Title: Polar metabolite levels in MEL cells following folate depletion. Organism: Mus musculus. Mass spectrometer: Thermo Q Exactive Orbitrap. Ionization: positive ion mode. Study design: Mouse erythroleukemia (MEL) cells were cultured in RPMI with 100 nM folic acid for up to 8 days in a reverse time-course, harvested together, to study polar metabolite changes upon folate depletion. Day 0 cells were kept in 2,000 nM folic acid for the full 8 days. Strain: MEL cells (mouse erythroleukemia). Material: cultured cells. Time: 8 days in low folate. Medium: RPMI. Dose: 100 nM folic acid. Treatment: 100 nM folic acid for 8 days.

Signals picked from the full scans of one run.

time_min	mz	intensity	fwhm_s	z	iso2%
0.19	74.096	9.0e6	6	-	-
0.31	74.096	9.1e6	9	-	-
0.44	74.097	5.7e6	6	-	-
0.49	74.096	7.8e6	12	-	-
0.54	74.096	5.4e6	6	-	-
0.59	74.096	5.6e6	7	-	-
0.69	74.096	5.0e6	12	-	-
0.69	124.087	1.8e6	6	-	-
1.08	74.096	3.9e6	12	-	-
1.58	385.273	2.9e6	6	1	-
1.58	884.542	2.6e6	6	1	-
1.58	838.557	1.7e6	7	1	24
1.58	912.572	1.1e6	6	-	-
1.58	812.543	1.1e6	7	1	-
1.58	834.528	1.1e6	9	1	-
1.58	339.289	9.6e5	6	1	-
1.58	577.518	9.3e5	7	1	-
1.60	902.393	2.1e6	6	1	-
1.60	904.589	2.0e6	10	1	-
1.60	930.424	1.8e6	7	1	-
1.60	902.574	1.7e6	7	1	-
1.60	810.527	1.7e6	7	1	-
1.60	836.542	1.5e6	7	1	-
1.60	627.533	1.4e6	9	1	28
1.60	784.511	1.3e6	9	1	-
1.60	885.367	1.2e6	7	1	-
1.60	625.518	1.1e6	7	-	-
1.60	81.393	9.3e5	6	-	-
1.63	832.583	1.4e7	10	1	-
1.63	766.536	9.9e6	13	1	-
1.63	740.521	5.5e6	14	1	27
1.63	792.588	4.8e6	11	1	-
1.63	764.520	4.6e6	11	1	-
1.63	830.568	3.9e6	10	1	-
1.63	81.394	2.9e6	6	-	-
1.63	738.506	2.8e6	10	1	-
1.63	724.526	2.7e6	14	1	29
1.63	856.582	2.5e6	10	1	-
1.63	820.619	2.4e6	10	1	-
1.63	84.620	2.2e6	6	1	-
1.63	750.539	2.2e6	14	1	-
1.63	854.567	2.1e6	9	1	-
1.63	770.566	1.7e6	13	1	-
1.63	818.603	1.6e6	11	1	-
1.63	790.536	1.6e6	10	1	-
1.63	792.551	1.4e6	10	1	-
1.63	748.523	1.2e6	11	1	-
1.63	860.613	1.1e6	10	1	-
1.63	716.521	1.0e6	17	-	-
1.63	752.521	9.7e5	13	-	-
1.63	391.284	8.4e6	10	1	-
1.65	758.567	5.6e7	13	1	-
1.65	786.599	5.6e7	14	1	17
1.65	784.583	2.9e7	13	1	-
1.65	808.583	2.5e7	11	1	-
1.65	782.567	2.2e7	13	1	-
1.65	806.568	1.5e7	10	1	-
1.65	810.598	1.3e7	13	1	-
1.65	718.573	9.9e6	17	-	-
1.65	780.552	9.6e6	11	1	-
1.65	794.603	9.4e6	13	1	-
1.65	834.598	8.8e6	11	1	-
1.65	756.552	8.5e6	13	1	-
1.65	772.583	7.9e6	14	1	-
1.65	768.588	7.8e6	13	1	-
1.65	770.603	5.9e6	14	1	-
1.65	796.618	4.6e6	13	1	-
1.65	766.572	3.6e6	11	1	-
1.65	84.285	2.5e6	11	-	-
1.65	804.552	2.4e6	10	1	-
1.65	778.537	2.3e6	11	1	-
1.65	149.023	1.6e6	11	-	-
1.65	742.573	1.5e6	13	1	-
1.65	800.613	1.5e6	13	1	-
1.65	794.567	1.3e6	10	1	-
1.65	728.521	1.2e6	11	1	-
1.65	716.558	1.2e6	14	-	-
1.65	87.175	1.1e6	7	-	-
1.65	84.396	1.1e6	10	-	-
1.65	87.511	1.1e6	13	-	-
1.65	796.582	1.1e6	10	1	-
1.65	722.509	1.1e6	13	1	-
1.65	798.597	1.0e6	14	1	-
1.65	89.842	9.4e5	11	-	-
1.65	536.165	9.1e5	6	1	17
1.65	86.951	9.0e5	7	-	-
1.65	436.341	6.3e6	10	1	6
1.67	760.583	1.2e8	17	1	13
1.67	732.552	7.1e7	14	1	20
1.67	706.537	2.4e7	14	1	9
1.67	746.604	1.9e7	20	1	12
1.67	704.521	1.2e7	14	1	-
1.67	730.537	1.1e7	11	1	-
1.67	746.568	1.0e7	16	1	15
1.67	744.589	8.5e6	14	1	-
1.67	678.505	6.8e6	13	1	11
1.67	772.619	6.3e6	19	1	23
1.67	84.509	5.4e6	11	-	-
1.67	718.537	4.6e6	14	1	-
1.67	692.557	3.8e6	17	-	-
1.67	774.597	3.6e6	17	-	-
1.67	720.587	3.6e6	22	1	12
1.67	81.394	3.3e6	9	-	-
1.67	754.536	3.2e6	13	1	-
1.67	744.553	3.1e6	14	1	-
1.67	720.551	2.8e6	13	1	9
1.67	814.630	2.4e6	19	1	-
1.67	692.521	1.7e6	13	1	-
1.67	776.579	1.3e6	11	1	-
1.67	690.541	1.3e6	11	1	-
1.67	81.506	1.2e6	11	-	-
1.67	78.503	1.1e6	11	-	-
1.67	702.506	8.8e5	13	1	-
1.67	82.955	8.2e5	4	-	-
1.70	719.577	4.2e6	17	-	-
1.70	703.573	2.3e6	26	-	-
1.70	701.557	1.1e6	11	-	-
1.70	798.631	9.8e5	16	1	-
1.72	399.250	5.4e6	10	1	1
1.72	444.308	1.7e6	10	1	8
1.72	693.561	1.5e6	17	-	-
1.72	775.601	1.4e6	19	1	-
1.72	752.556	1.2e6	26	-	-
1.72	811.665	1.2e6	27	1	-
1.75	376.259	7.7e6	12	1	3
1.75	436.399	1.6e6	17	1	-
1.75	732.587	1.3e6	16	1	-
1.75	393.285	3.8e7	12	1	3
1.75	421.316	2.2e7	13	1	3
1.77	449.348	4.3e6	13	1	6
1.77	408.368	1.0e6	14	1	-
1.77	81.393	9.0e5	14	-	-
1.79	84.507	1.8e6	19	-	-
1.79	304.175	1.1e6	7	1	-
1.84	299.161	1.8e6	7	1	-
1.84	813.682	1.3e6	56	1	20
1.87	522.355	6.4e6	16	1	-
1.87	524.371	5.9e6	17	1	6
1.87	508.376	1.4e6	16	-	-
1.87	228.149	9.7e5	10	-	-
1.89	84.509	1.9e6	14	-	-
1.91	496.339	1.3e7	15	1	5
1.91	288.289	9.9e5	18	-	-
1.96	217.107	1.8e6	10	-	-
1.96	494.324	1.3e6	16	1	-
1.96	272.131	1.3e6	9	1	-
1.96	251.185	1.0e6	7	-	-
1.96	236.149	8.3e5	9	-	-
1.96	219.122	8.2e5	7	-	-
1.96	608.385	8.2e5	12	1	-
1.97	482.360	2.0e6	18	-	-
1.97	408.222	9.4e5	7	1	-
1.99	275.269	3.2e6	10	1	-
1.99	564.358	1.3e6	12	1	-
2.01	230.211	8.3e6	10	1	-
2.01	520.332	2.2e6	10	1	-
2.01	468.308	1.3e6	14	-	-
2.01	220.133	8.7e5	9	-	-
2.03	432.280	4.5e6	9	1	3
2.03	476.306	3.6e6	7	1	4
2.03	216.196	1.7e6	9	-	-
2.08	244.190	7.0e6	9	1	-
2.08	289.248	5.9e6	7	1	-
2.08	226.180	4.2e6	9	1	-
2.11	388.254	5.8e6	8	1	3
2.11	286.164	3.2e6	7	1	-
2.11	258.133	1.2e6	7	1	11
2.11	343.295	1.1e6	12	-	-
2.11	300.289	8.2e5	22	-	-
2.13	344.227	7.6e6	6	1	2
2.15	124.087	1.4e6	7	-	-
2.15	135.101	1.1e6	7	-	-
2.18	300.201	1.1e7	6	1	5
2.18	283.175	3.2e6	4	1	-
2.18	328.232	2.0e6	6	1	-
2.18	278.196	1.3e6	6	1	-
2.18	243.099	1.2e6	4	-	-
2.20	239.148	3.1e7	6	1	1
2.20	256.175	1.8e7	3	1	1
2.20	284.206	9.0e6	3	1	2
2.20	284.197	1.7e6	10	1	-
2.20	192.159	1.2e6	9	-	-
2.20	402.233	1.0e6	3	1	-
2.20	446.259	8.9e5	4	1	-
2.20	360.362	8.6e5	57	-	-
2.20	245.222	8.1e5	6	-	-
2.30	118.086	3.7e6	82	-	-
2.32	195.123	1.6e7	16	1	1
2.37	240.180	2.7e6	16	1	-
2.37	212.149	1.5e6	16	1	-
2.42	114.091	1.9e6	13	1	-
2.54	332.331	5.0e6	46	1	3
2.54	226.084	9.8e5	10	-	-
2.54	181.026	8.6e5	10	-	-
2.69	151.096	5.9e6	15	1	-
2.69	168.123	2.4e6	15	1	-
2.69	196.154	1.3e6	13	1	-
2.71	251.123	4.2e6	19	1	-
2.74	170.045	2.4e6	19	1	-
2.74	188.055	1.9e6	25	1	-
2.76	298.096	2.5e6	16	-	-
2.86	130.086	2.0e6	19	1	-
2.86	206.066	8.1e5	15	-	-
2.89	280.175	1.0e6	40	-	-
2.91	202.180	2.3e6	22	-	-
2.98	338.341	1.9e6	166	1	3
3.06	123.055	3.2e7	9	1	-
3.15	355.063	4.4e6	15	1	5
3.15	170.092	2.1e6	13	1	3
3.15	268.175	1.3e6	12	-	-
3.32	259.128	6.0e6	14	1	1
3.50	139.073	2.6e6	13	1	-
3.50	171.099	1.3e6	13	1	-
3.50	185.092	8.5e5	18	1	-
3.67	113.071	1.0e6	15	-	-
3.69	170.081	3.4e7	15	1	1
3.69	152.071	1.6e6	13	1	-
3.69	118.123	1.1e6	18	1	-
3.69	139.050	9.4e5	22	1	-
3.72	118.086	3.4e6	59	-	-
3.72	271.074	2.2e6	23	1	5
3.81	168.065	2.1e6	16	1	-
3.89	164.092	2.5e6	16	1	-
3.89	150.112	1.2e6	23	1	-
3.91	146.081	8.3e5	18	1	-
4.01	245.113	1.6e6	18	1	-
4.50	136.062	1.3e6	91	-	-
4.52	220.118	2.2e7	42	1	-
4.54	245.095	2.2e6	39	-	-
4.64	233.162	1.7e6	13	1	-
4.67	117.085	2.7e7	16	-	-
4.67	241.154	4.9e6	23	1	-
4.67	129.105	1.5e6	6	-	-
4.67	281.099	1.2e6	22	-	-
4.71	215.139	1.8e6	30	-	-
4.74	124.087	1.8e6	6	-	-
4.83	229.154	1.4e6	25	1	-
4.83	115.123	1.3e6	45	-	-
4.86	120.081	1.6e7	17	-	-
4.86	124.087	1.5e6	6	-	-
4.88	166.086	5.1e7	19	1	-
4.88	172.106	3.2e6	19	1	4
4.88	126.101	8.4e5	14	-	-
4.91	129.105	8.9e6	17	-	-
4.91	175.110	3.4e6	19	-	-
4.91	121.084	1.3e6	17	-	-
4.93	176.113	4.2e7	19	-	-
4.93	143.081	1.0e6	16	-	-
5.27	112.050	2.0e6	22	1	-
5.27	142.063	1.5e6	19	-	-
5.27	137.046	1.2e6	19	1	-
5.27	228.098	8.8e5	22	1	-
5.34	383.399	8.6e5	28	1	-
5.39	133.105	1.1e6	7	-	-
5.46	86.096	8.3e6	7	-	-
5.46	212.095	7.1e6	111	1	-
5.49	113.107	3.1e6	68	-	-
5.49	115.123	1.3e6	14	-	-
5.49	88.076	1.0e6	265	-	-
5.51	132.102	4.4e7	19	-	-
5.56	139.119	2.1e7	19	-	-
5.56	133.105	2.9e6	11	1	-
5.58	92.110	1.4e6	19	-	-
5.58	138.116	9.0e5	16	-	-
5.63	259.103	1.5e6	16	-	-
5.75	127.061	4.8e6	7	-	-
5.77	112.051	2.5e6	7	-	-
5.77	204.123	2.1e6	19	-	-
5.80	127.073	1.4e6	6	-	-
5.89	127.061	1.3e7	9	1	-
5.89	127.073	3.7e6	6	-	-
5.89	130.159	2.1e6	30	1	-
5.89	182.165	8.8e5	271	-	-
5.92	112.051	5.9e6	14	1	-
5.92	223.094	1.2e6	12	1	-
5.97	127.061	1.3e7	10	-	-
5.99	162.076	2.9e7	26	1	1
5.99	127.073	5.1e6	9	-	-
5.99	130.050	1.4e6	27	-	-
5.99	92.110	1.3e6	10	-	-
6.01	133.105	2.5e6	20	1	-
6.04	86.096	8.8e6	19	-	-
6.11	150.058	3.9e6	6	-	-
6.11	113.107	1.8e6	4	-	-
6.25	113.107	1.5e6	27	-	-
6.28	115.123	1.4e6	9	-	-
6.30	150.058	1.7e7	9	-	-
6.30	156.072	1.1e7	9	-	-
6.30	192.050	1.6e6	26	1	-
6.37	205.097	7.1e6	20	1	-
6.40	150.058	2.1e7	16	1	-
6.40	188.071	3.6e6	20	1	-
6.40	138.049	2.7e6	13	-	-
6.40	133.032	1.5e6	23	1	6
6.40	216.134	1.4e6	20	-	-
6.45	156.072	1.5e7	16	-	-
6.47	152.054	8.8e5	24	-	-
6.49	282.119	8.9e5	16	1	-
6.59	204.087	5.7e6	20	1	-
6.59	267.155	5.5e6	20	1	2
6.59	222.097	4.4e6	22	1	1
6.59	244.079	1.8e6	20	1	-
6.59	186.076	1.7e6	20	1	-
6.71	147.076	9.6e5	16	1	-
6.74	224.113	5.4e6	17	1	1
6.76	246.094	1.1e6	17	-	-
6.91	152.057	3.3e6	13	1	-
6.91	159.149	1.1e6	340	-	-
6.93	184.181	1.6e6	184	-	-
6.93	115.123	1.5e6	91	-	-
7.14	146.165	2.0e6	24	1	-
7.14	188.176	9.6e5	196	1	-
7.14	111.092	9.5e5	101	-	-
7.18	130.050	2.1e6	9	-	-
7.22	139.050	1.2e7	9	1	-
7.22	189.087	5.0e6	9	-	-
7.22	205.118	2.7e6	11	1	-
7.22	251.124	1.7e6	7	1	10
7.22	141.066	1.0e6	11	-	-
7.26	352.123	4.8e6	7	1	2
7.26	187.108	3.6e6	9	1	-
7.26	70.065	2.0e6	7	-	-
7.26	72.081	2.0e6	14	1	-
7.26	190.107	1.8e6	11	1	-
7.26	244.080	1.6e6	14	-	-
7.26	165.066	1.5e6	9	-	-
7.26	77.091	1.2e6	11	-	-
7.26	334.113	8.7e5	7	1	-
7.26	397.181	8.2e5	7	1	-
7.30	118.086	1.9e7	16	1	-
7.30	122.084	1.8e7	7	-	-
7.30	124.100	8.6e6	11	-	-
7.30	244.094	2.8e6	11	1	-
7.30	166.072	2.0e6	18	1	-
7.33	139.123	2.0e6	80	-	-
7.33	175.071	1.5e6	11	-	-
7.33	240.109	1.4e6	21	-	-
7.37	113.107	2.4e6	21	-	-
7.37	111.092	1.2e6	46	-	-
7.39	337.160	1.1e6	19	1	1
7.41	70.065	1.1e7	11	-	-
7.41	116.074	2.6e6	18	-	-
7.41	152.047	1.2e6	224	-	-
7.41	75.076	1.1e6	18	-	-
7.41	242.125	8.1e5	16	-	-
7.45	116.071	5.5e8	18	1	-
7.45	122.084	5.9e7	11	-	-
7.45	117.074	3.5e7	18	1	-
7.45	241.154	7.4e6	21	-	-
7.45	121.081	2.0e6	18	-	-
7.45	231.134	1.5e6	16	1	-
7.45	786.163	8.5e5	18	1	-
7.49	116.037	1.1e6	9	-	-
7.53	194.102	9.7e6	18	1	-
7.53	104.071	1.4e6	11	-	-
7.53	189.123	8.2e5	16	1	-
7.64	118.086	7.0e6	58	-	-
7.64	145.099	1.5e6	9	-	-
7.64	251.141	9.3e5	10	-	-
7.68	122.081	1.8e8	16	-	-
7.68	182.081	3.5e7	16	1	1
7.68	192.108	1.7e7	16	-	-
7.68	104.071	5.3e6	11	1	-
7.68	165.055	5.2e6	14	1	-
7.68	136.076	3.3e6	14	1	-
7.68	229.154	2.5e6	16	1	-
7.68	174.085	2.0e6	16	-	-
7.68	333.169	1.8e6	16	1	5
7.68	191.105	1.2e6	14	-	-
7.68	124.085	1.1e6	16	-	-
7.68	188.101	1.1e6	14	-	-
7.68	123.044	9.3e5	16	-	-
7.72	206.102	3.1e6	16	1	-
7.75	123.084	8.1e6	21	-	-
7.75	146.081	1.8e6	16	1	-
7.87	144.982	1.1e6	127	-	-
7.91	162.112	1.4e7	12	1	-
7.95	810.132	1.4e6	18	1	12
8.06	264.108	4.1e6	14	1	1
8.06	252.108	1.0e6	14	1	-
8.14	170.129	8.4e5	30	-	-
8.18	173.092	4.9e6	16	1	-
8.22	244.129	1.0e6	16	1	-
8.25	166.053	2.3e6	14	1	4
8.33	279.118	8.8e6	14	1	1
8.41	344.091	1.5e6	12	1	4
8.41	213.016	9.0e5	14	-	-
8.45	247.057	6.8e6	12	1	1
8.56	254.069	8.6e6	16	1	4
8.60	212.095	2.0e7	23	1	5
8.60	237.108	6.4e6	14	1	-
8.60	253.103	1.8e6	10	1	-
8.60	383.399	1.0e6	21	1	5
8.64	238.092	2.8e6	11	1	-
8.64	255.118	2.6e6	9	1	-
8.64	265.103	1.4e6	11	1	-
8.64	232.042	1.4e6	20	-	-
8.64	322.106	8.9e5	10	1	6
8.64	148.060	8.3e5	18	-	-
8.68	174.040	1.3e7	16	1	1
